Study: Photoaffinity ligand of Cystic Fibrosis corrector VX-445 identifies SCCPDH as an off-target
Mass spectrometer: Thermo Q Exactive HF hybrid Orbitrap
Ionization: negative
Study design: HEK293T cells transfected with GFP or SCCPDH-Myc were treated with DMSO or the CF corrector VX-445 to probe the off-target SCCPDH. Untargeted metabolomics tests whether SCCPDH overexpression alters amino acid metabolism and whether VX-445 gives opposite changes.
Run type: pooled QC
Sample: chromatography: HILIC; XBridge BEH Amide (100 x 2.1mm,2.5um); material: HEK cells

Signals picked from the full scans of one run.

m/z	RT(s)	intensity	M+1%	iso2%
483.792	2	3.3e4	-	-
476.776	2	3.3e4	-	-
472.761	2	2.3e4	-	-
144.943	2	1.0e5	-	-
147.941	2	4.2e4	-	-
370.839	2	2.1e4	-	-
353.849	2	1.3e5	9	16
163.928	2	4.8e4	-	-
297.827	2	3.0e4	-	-
207.918	2	1.5e5	-	-
224.909	2	1.4e5	-	-
197.889	2	1.3e5	-	-
307.856	2	9.1e4	-	-
554.720	2	6.0e4	29	-
241.899	2	5.3e4	-	-
172.867	2	3.9e4	-	-
153.899	2	3.8e4	-	-
239.903	2	3.1e4	-	-
225.897	2	2.5e4	-	-
481.793	2	2.4e4	-	-
180.918	2	2.2e4	-	-
494.790	2	2.2e4	-	-
324.846	2	2.1e4	-	-
348.859	2	2.0e4	-	-
188.933	2	1.4e5	-	-
486.767	2	8.6e4	-	-
335.862	2	6.4e4	-	-
104.927	2	3.8e4	-	-
100.953	2	2.6e4	-	-
87.925	2	2.6e4	-	-
145.930	2	1.7e4	-	-
189.931	2	6.7e4	-	-
484.790	2	5.8e4	18	34
145.941	2	4.5e4	-	-
358.847	2	2.8e4	-	-
408.789	2	2.1e4	-	-
622.709	2	2.1e4	-	-
334.864	2	1.2e5	-	-
480.794	2	4.3e4	-	-
316.801	2	2.6e4	-	-
191.928	2	2.5e4	-	-
326.830	2	1.4e5	10	36
308.864	2	5.7e4	-	-
340.854	2	3.8e4	-	-
147.938	2	3.4e4	-	-
488.767	2	2.6e4	-	-
340.836	3	1.0e5	-	-
554.754	6	3.3e4	-	-
106.041	13	1.1e5	-	-
106.041	17	1.6e5	-	-
164.836	17	3.7e4	-	-
160.841	17	1.3e5	-	-
162.839	17	1.3e5	-	-
106.041	21	1.3e5	-	-
257.819	24	2.9e4	-	-
106.041	25	1.7e5	-	-
106.041	27	1.5e5	-	-
117.928	28	4.9e4	-	-
173.926	29	5.6e4	-	-
255.822	31	3.3e4	-	-
101.934	32	2.4e4	-	-
134.894	32	2.3e4	-	-
114.933	33	2.3e4	-	-
129.936	33	2.4e4	-	-
99.926	33	5.6e4	-	-
144.923	34	7.7e4	-	-
118.923	35	2.1e4	-	-
177.903	38	2.6e4	-	-
115.920	38	8.1e4	-	-
130.040	39	2.0e4	-	-
213.880	40	1.7e4	-	-
106.041	43	1.7e5	-	-
106.041	49	1.3e5	-	-
83.025	65	2.4e4	-	-
106.041	71	1.1e5	-	-
489.278	71	2.7e4	-	-
645.132	71	1.9e4	-	-
547.023	72	2.1e4	-	-
223.020	72	1.8e4	-	-
571.113	72	1.8e4	-	-
260.998	72	1.9e4	-	-
581.141	72	1.7e5	47	28
729.180	72	1.4e5	67	50
803.199	72	1.1e5	65	53
485.069	72	3.3e4	-	-
295.001	72	2.3e4	-	-
551.035	72	2.0e4	-	-
252.991	72	1.7e4	-	-
655.161	73	1.7e5	65	39
214.993	73	2.3e4	-	-
151.006	73	2.6e4	-	-
519.028	73	2.6e4	-	-
427.021	73	2.4e4	-	-
287.012	73	2.3e4	-	-
427.003	73	2.1e4	-	-
445.085	73	2.1e4	-	-
242.989	73	2.0e4	-	-
403.066	73	1.8e4	-	-
485.006	73	1.8e4	-	-
311.014	73	1.7e4	-	-
